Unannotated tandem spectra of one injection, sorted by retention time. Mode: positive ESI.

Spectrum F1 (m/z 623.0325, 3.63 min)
120.0863 26
125.9948 26
148.9561 25
159.0930 29
200.1393 30
206.9683 33
269.9080 26
271.1144 24
289.9563 26
311.0031 28
331.9574 34
350.8565 25
351.9557 29
368.8610 26
392.0522 31
397.1716 25
405.2084 26
455.0168 26
455.9865 46
457.3307 25
475.9911 59
477.9878 57
478.9915 26
494.8144 26
540.0126 100
541.0092 29
620.3999 26
623.0328 53

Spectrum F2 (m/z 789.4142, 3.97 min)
86.0752 17
86.0947 20
120.0792 24
129.1000 16
141.1006 19
171.1115 16
200.1281 18
215.1376 17
216.1535 18
232.1262 18
245.1263 17
286.1400 30
287.1491 19
316.1693 20
347.1270 18
385.1868 16
454.2302 20
488.2236 18
490.2221 17
530.2652 23
545.2635 16
572.3044 18
573.2984 18
598.3422 16
686.3754 18
718.2610 23
771.4055 21
789.4131 100

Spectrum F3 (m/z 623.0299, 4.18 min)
120.0793 20
172.9844 13
177.0976 12
183.1454 13
207.9848 16
211.1415 15
213.1393 14
222.1566 14
239.1012 13
243.1758 15
288.9925 12
291.9501 17
311.1891 14
331.9542 12
341.2351 12
360.2306 12
363.6796 18
393.9720 23
414.9620 13
420.8338 14
455.9917 14
477.9944 15
506.2795 17
540.0041 41
540.0613 23
558.0059 24
602.0309 13
623.0323 100

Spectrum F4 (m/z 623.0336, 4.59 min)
189.1306 19
198.1336 19
205.0681 19
214.1591 19
217.1248 23
237.0523 18
258.8226 19
288.8438 24
290.9218 20
297.1938 23
309.1864 20
351.9841 21
353.9376 20
354.9268 19
364.8443 21
393.9676 19
402.2169 19
415.9546 29
457.9856 20
477.9889 43
504.8224 23
540.0063 100
540.1191 24
541.0041 61
558.0169 27
604.3281 20
621.5128 19
623.0309 83

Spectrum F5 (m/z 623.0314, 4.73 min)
98.0605 22
123.0142 19
145.9918 19
187.1485 21
188.9613 22
205.0084 22
224.0747 20
246.0953 19
246.9161 21
247.9949 22
248.9757 19
270.9247 22
274.9279 19
289.9565 23
331.9431 26
352.9486 20
354.9606 21
393.9678 29
402.1812 22
413.9733 21
415.9773 35
436.9626 20
455.9759 27
477.9788 31
540.0058 100
558.0178 38
586.4360 25
623.0291 74

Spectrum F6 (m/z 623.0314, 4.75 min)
87.0517 20
123.9950 20
136.9330 20
216.8672 27
245.9299 21
252.9212 21
291.9331 20
321.1313 25
332.0009 21
333.9669 22
346.4027 23
353.9516 23
354.9418 26
361.8245 21
373.9651 22
377.8216 23
393.9613 23
455.9910 41
457.9761 23
475.9944 30
477.9893 51
478.9874 28
537.9987 20
540.0012 100
558.0056 33
561.2615 20
565.1298 20
623.0342 83

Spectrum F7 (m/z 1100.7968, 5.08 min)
86.0936 10
132.1054 11
136.0366 11
165.0205 10
296.9335 13
380.1513 15
467.7836 10
475.2856 12
480.9327 23
484.9244 14
497.3072 10
538.9140 39
540.9162 81
541.9174 25
542.9082 57
543.9165 20
544.9045 12
560.8962 100
561.2380 14
561.9059 19
562.8969 94
563.8989 20
564.8901 44
565.0023 10
565.8832 10
582.8866 10
614.1806 10
1037.8768 10

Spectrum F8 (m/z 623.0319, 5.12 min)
105.0671 20
136.9471 19
244.8745 20
289.9417 23
331.9502 24
332.9509 22
350.0010 22
373.9872 19
394.0073 21
413.9716 21
415.9740 44
455.0003 20
455.9964 26
475.9933 22
476.0316 26
477.9836 38
480.1476 20
496.9884 22
519.0032 19
540.0064 100
540.9988 22
551.3085 26
558.0096 37
558.0403 20
559.0366 19
600.5815 20
619.8593 19
623.0238 75

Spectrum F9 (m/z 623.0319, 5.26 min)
125.9953 34
149.0096 26
188.9695 25
190.9751 25
202.0817 29
212.9160 29
246.9787 39
290.9288 34
333.9454 29
351.9618 38
352.9487 36
393.9687 52
412.9724 31
414.0678 26
415.9707 28
422.8428 29
433.1813 28
455.8232 27
455.9883 38
465.0406 26
468.9195 29
477.9901 77
485.4062 31
491.8346 26
540.0008 86
548.5488 28
558.0089 43
623.0289 100

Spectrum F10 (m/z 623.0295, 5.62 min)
115.9596 21
212.9797 22
237.1136 18
255.9685 17
331.9453 18
332.9906 18
393.9622 29
409.1593 71
410.1624 18
426.8784 17
440.3723 19
455.9832 35
466.4261 18
468.9839 17
475.9967 32
477.9816 33
485.0864 17
520.9974 18
536.7363 17
540.0107 56
541.0135 25
558.0112 28
559.0222 32
561.0968 17
612.0051 18
620.9086 17
621.4161 80
623.0302 100

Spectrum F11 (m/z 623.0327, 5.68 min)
93.0687 20
104.0184 19
241.9344 21
245.9332 19
255.1042 22
269.9376 18
284.1772 18
291.9366 17
306.1045 19
309.9316 20
331.9524 21
336.9489 23
352.0157 20
368.8880 20
389.2238 20
393.9677 17
402.2371 18
409.1074 19
409.1659 72
477.9908 42
478.2025 20
483.0812 19
540.0041 62
541.0106 26
555.9716 17
599.7292 24
621.4178 33
623.0327 100

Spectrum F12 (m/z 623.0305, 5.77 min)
97.0279 19
112.8407 22
131.0044 27
204.9773 21
250.8003 26
272.9344 19
282.2747 19
289.9940 19
305.9726 19
309.9633 25
319.0548 21
329.9581 22
331.9435 22
332.9547 25
351.9589 43
393.9646 22
397.9552 24
415.9698 33
424.2299 21
475.9825 20
479.9824 20
508.9808 21
540.0035 84
541.0173 19
545.4576 20
558.0204 46
620.8597 25
623.0316 100

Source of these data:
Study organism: Homo sapiens
Acquired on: maXis
Preparation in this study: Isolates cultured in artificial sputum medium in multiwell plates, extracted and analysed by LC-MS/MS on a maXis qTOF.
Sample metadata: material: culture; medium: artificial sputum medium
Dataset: CF Strains ASM Media
Repository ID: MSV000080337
